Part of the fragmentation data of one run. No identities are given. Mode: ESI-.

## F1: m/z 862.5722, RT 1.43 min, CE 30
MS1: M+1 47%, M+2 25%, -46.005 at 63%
750.5480 100
830.5703 5

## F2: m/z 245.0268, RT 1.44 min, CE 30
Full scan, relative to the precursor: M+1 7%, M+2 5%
41.9997 8
59.0153 21
61.9903 5
96.9621 13
99.0079 4
111.0200 100
140.0050 15
140.0173 5

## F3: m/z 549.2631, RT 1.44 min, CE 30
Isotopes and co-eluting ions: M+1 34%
253.0924 10
253.2145 100
275.2001 12

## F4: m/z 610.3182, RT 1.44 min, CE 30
54.0340 34
98.0239 80
534.1667 100
610.3176 46

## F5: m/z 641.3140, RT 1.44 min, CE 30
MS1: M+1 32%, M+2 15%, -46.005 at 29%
75.0105 6
103.0031 54
129.0179 100
556.2651 17

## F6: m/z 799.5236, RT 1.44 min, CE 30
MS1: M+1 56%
61.9884 100
725.5472 6
736.5257 33
739.5306 5
799.5251 25

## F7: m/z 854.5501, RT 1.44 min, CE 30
750.5364 6
780.5824 100

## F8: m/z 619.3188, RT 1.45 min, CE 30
75.0105 11
103.0010 9
127.0049 15
495.2548 48
539.2773 20
592.3685 100

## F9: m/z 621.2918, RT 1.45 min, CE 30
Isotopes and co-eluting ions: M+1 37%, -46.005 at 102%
111.0188 93
471.1970 5
513.2414 8
577.2426 100

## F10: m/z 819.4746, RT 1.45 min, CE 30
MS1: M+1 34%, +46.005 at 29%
61.9903 16
289.1819 12
307.1910 100
741.4005 20
741.4179 7
741.4447 30
745.5305 30
745.5791 72
759.4515 70
759.5181 10
785.5554 30
787.5534 5
819.4745 8

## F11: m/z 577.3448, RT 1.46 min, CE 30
61.9883 38
253.0931 46
275.2008 100
281.2438 41
281.2559 30
287.1639 15
299.0302 12
299.0438 21
323.1970 16
341.2053 27
486.2114 5
513.2372 46
562.2280 16

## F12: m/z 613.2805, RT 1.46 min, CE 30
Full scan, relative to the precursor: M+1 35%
75.0073 28
103.0024 100
555.2737 18

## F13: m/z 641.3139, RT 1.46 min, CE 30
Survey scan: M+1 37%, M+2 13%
75.0103 29
103.0008 61
129.0199 100
275.1886 9
275.2067 37
556.2993 65
556.3109 39
561.2319 52

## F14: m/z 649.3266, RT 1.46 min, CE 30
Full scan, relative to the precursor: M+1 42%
111.0207 100
200.1299 22
422.2585 21

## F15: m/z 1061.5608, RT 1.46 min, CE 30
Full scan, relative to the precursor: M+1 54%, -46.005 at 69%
75.0147 1
103.0019 15
275.2072 11
301.2157 1
379.1236 1
957.5377 14
957.5674 8
1061.5726 100

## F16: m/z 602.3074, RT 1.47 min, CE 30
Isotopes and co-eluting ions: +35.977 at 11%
61.9897 59
89.0248 64
111.0193 100

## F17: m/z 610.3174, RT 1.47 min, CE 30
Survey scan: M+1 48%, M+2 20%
54.0375 50
98.0240 100
275.1979 49
534.1922 55
602.4108 73

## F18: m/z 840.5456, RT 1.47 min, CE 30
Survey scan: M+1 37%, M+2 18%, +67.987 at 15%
103.0028 20
303.2344 5
736.5119 16
736.5433 44
766.5390 100
780.5938 56
790.5228 15
790.5544 8
840.5427 56

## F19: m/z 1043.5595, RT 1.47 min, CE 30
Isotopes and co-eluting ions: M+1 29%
111.0193 64
275.2003 27
301.2181 12
327.2245 13
379.1086 32
397.1605 19
531.2496 5
655.3321 100
673.3306 37
681.3268 12
931.5299 47
931.5726 36
983.5384 15
983.6000 15

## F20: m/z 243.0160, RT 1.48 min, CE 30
61.9893 29
62.9883 6
96.9607 100
111.0202 15
243.0174 22

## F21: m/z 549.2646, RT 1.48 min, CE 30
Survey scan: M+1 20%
253.0923 21
253.2169 100
464.3092 8

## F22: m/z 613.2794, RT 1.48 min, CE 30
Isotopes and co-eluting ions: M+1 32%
75.0095 30
103.0038 100
253.2200 4
555.2776 4

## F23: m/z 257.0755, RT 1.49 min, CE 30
95.9392 100
96.9625 67
111.0222 36
214.0646 50

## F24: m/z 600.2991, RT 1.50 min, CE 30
61.9881 100
88.0037 11
253.0905 5
275.1979 23
302.2050 8
375.2325 5

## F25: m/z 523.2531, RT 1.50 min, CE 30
59.0135 6
215.1890 5
227.2004 100
235.0859 7
243.1710 17
253.0963 23
269.1544 11
287.1610 26
287.1960 9
436.1151 8

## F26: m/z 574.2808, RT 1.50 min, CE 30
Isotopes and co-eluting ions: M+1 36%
61.9888 100
277.2132 6
278.2189 10

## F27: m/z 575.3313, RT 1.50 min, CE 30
61.9889 100
253.0948 7
277.2087 13
278.2223 8
279.2318 43

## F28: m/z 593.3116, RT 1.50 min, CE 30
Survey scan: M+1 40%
75.0099 45
80.9178 34
103.0026 100
253.0943 50
275.0734 34
275.2088 83
357.1999 98

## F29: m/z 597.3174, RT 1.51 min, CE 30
253.0918 16
257.2225 6
301.2158 100

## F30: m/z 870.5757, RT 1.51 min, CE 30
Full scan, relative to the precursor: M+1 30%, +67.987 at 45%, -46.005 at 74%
103.0046 13
111.0178 8
303.2174 5
681.5100 14
707.4811 36
707.5026 11
707.5281 16
707.5395 7
708.4915 14
708.5063 48
751.5447 73
751.5748 9
766.5672 100
796.5815 9
810.6223 11
810.6561 57
870.5743 34

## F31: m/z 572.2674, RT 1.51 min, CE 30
61.9890 36
253.0910 21
254.0944 8
275.1994 66
276.2040 100

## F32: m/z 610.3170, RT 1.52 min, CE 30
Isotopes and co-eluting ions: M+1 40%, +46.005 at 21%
54.0353 27
61.9874 10
96.9562 5
98.0239 100
99.0204 5
162.0487 10
253.0910 23
275.1903 18
275.2053 11
276.2063 24
283.2466 5
393.2229 9
393.2447 14
534.1573 29

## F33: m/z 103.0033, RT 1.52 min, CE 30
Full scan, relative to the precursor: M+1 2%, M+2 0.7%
45.0012 100

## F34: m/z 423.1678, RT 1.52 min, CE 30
61.9878 87
61.9949 44
116.9303 100
229.0556 28

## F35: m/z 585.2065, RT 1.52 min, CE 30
75.0106 4
253.1060 17
275.2053 8
481.1888 19
481.2072 5
509.1888 100
541.2145 11

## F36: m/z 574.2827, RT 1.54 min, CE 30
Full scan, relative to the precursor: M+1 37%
61.9890 100
275.2028 5
276.2055 4
277.2144 7
278.2172 7

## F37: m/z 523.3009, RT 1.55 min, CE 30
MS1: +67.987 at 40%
227.1995 100
243.1814 15
253.0912 31
269.1532 11
287.1637 24
347.2640 5

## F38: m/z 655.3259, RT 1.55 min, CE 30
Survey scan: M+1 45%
113.0202 5
143.0335 4
253.0933 15
275.2008 100
397.1250 6
533.1616 5
628.4330 13

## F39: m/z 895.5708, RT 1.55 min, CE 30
347.2556 12
365.2693 100
383.2599 6
383.2783 13

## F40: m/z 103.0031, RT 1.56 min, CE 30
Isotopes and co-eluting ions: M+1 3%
41.0051 100

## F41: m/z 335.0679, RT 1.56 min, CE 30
61.9889 17
111.0822 5
127.0757 13
131.0567 7
135.0781 8
137.0976 7
155.0722 19
163.1501 6
179.1478 7
201.1676 11
219.1764 22
231.1787 9
253.0937 5
255.2107 93
263.1994 14
263.2407 7
271.2048 7
273.2245 100
275.1922 8
277.2159 18
291.2171 10
299.2000 18

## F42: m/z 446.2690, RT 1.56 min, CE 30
61.9882 100
347.2623 98
365.2699 14

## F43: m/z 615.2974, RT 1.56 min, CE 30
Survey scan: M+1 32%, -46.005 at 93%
75.0085 39
103.0031 100
275.2004 5

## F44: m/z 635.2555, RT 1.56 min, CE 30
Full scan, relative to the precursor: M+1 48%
103.0017 5
121.0255 11
122.9769 58
235.0769 23
255.2326 100
275.0688 17
531.2468 35
531.2645 12

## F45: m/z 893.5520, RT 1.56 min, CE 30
365.2685 100
383.2756 22
819.5584 5
866.5961 8
893.5423 21

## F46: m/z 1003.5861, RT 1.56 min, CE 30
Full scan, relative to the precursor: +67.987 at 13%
255.2347 10
275.2076 82
276.2058 14
301.2195 33
379.1179 33
397.1269 29
397.1364 29
465.3119 34
491.3221 28
511.2818 93
655.3240 100
673.2925 11
681.3547 50
699.3619 33
943.5275 32
957.5369 49
957.5657 13
957.5919 20

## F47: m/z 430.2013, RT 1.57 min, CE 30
61.9885 100
125.0184 5

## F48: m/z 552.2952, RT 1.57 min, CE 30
42.0007 5
59.0146 5
61.9884 37
62.9943 5
119.0331 9
235.0810 6
236.0746 5
253.0908 44
253.2086 9
254.0914 14
255.2318 68
256.2325 100
296.0529 10

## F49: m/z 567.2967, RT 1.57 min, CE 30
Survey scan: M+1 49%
75.0061 24
103.0061 94
253.0958 11
331.1479 100
493.3340 31
567.3043 65

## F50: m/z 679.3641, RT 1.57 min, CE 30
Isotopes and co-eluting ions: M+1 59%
167.0736 26
169.0201 13
169.0838 75
253.0868 100
273.1821 17
377.2474 39

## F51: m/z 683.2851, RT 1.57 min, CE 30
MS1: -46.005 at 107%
71.0131 15
99.0071 17
111.0125 24
129.0161 26
171.0994 45
173.0105 38
253.0899 92
273.1871 100
275.1956 96
480.4100 25
579.2547 69

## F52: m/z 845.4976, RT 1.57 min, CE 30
61.9907 18
275.2142 9
333.1812 6
333.2037 26
335.2194 100
771.5242 9
771.5729 52
782.4984 12
795.5835 12
808.6167 6
808.6486 6
809.6412 14
813.5892 15

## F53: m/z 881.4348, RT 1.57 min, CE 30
61.9887 1
325.0868 5
760.5483 2
807.5477 8
807.6030 21
845.6208 2
881.4344 100

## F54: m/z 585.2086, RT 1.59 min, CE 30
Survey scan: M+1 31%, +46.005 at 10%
253.0979 5
275.1999 8
481.1928 10
509.1967 100
541.2188 13

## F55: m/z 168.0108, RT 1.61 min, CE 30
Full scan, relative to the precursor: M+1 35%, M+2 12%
68.9966 100

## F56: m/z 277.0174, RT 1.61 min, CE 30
57.0387 100
61.9868 69
75.0083 76

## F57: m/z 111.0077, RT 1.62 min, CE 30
41.0170 10
42.0001 100

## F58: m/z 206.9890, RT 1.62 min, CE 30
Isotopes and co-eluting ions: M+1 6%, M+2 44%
41.9989 30
44.0140 36
44.9996 100
57.0392 14
57.9773 50
59.0161 42
66.0004 7
67.0327 19
69.0099 34
101.0198 32

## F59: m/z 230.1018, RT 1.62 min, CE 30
59.0153 76
61.9871 43
62.9708 100
123.0360 40

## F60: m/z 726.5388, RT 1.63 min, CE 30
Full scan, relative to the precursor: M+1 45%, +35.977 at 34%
546.4764 21
546.5074 2
564.4661 4
578.2484 9
646.4434 7
676.5203 4
726.5355 100

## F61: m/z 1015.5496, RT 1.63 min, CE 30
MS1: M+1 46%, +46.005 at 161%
273.1798 8
301.2122 27
333.1581 5
397.1317 26
415.1445 14
671.3334 16
681.3527 21
699.3517 100
782.6190 30
955.5070 12
955.5419 38
1015.5589 34

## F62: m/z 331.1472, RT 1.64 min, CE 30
61.9915 72
153.0280 86
169.0815 100
248.9743 66

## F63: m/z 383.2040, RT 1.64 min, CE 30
347.2583 100
365.2662 14

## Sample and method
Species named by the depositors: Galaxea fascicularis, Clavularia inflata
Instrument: ABI Sciex 6600 TripleTOF
Preparation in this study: Frozen holobiont ground, extracted with methanol/acetonitrile/water (2:2:1), dried, reconstituted in acetonitrile/water; HILIC (BEH Amide) LC-MS/MS on TripleTOF 6600, IDA, positive and negative modes.
Method: HILIC, negative mode
Treatment: control (27 °C)
Time: 72 h
Material: whole coral holobiont
Sample: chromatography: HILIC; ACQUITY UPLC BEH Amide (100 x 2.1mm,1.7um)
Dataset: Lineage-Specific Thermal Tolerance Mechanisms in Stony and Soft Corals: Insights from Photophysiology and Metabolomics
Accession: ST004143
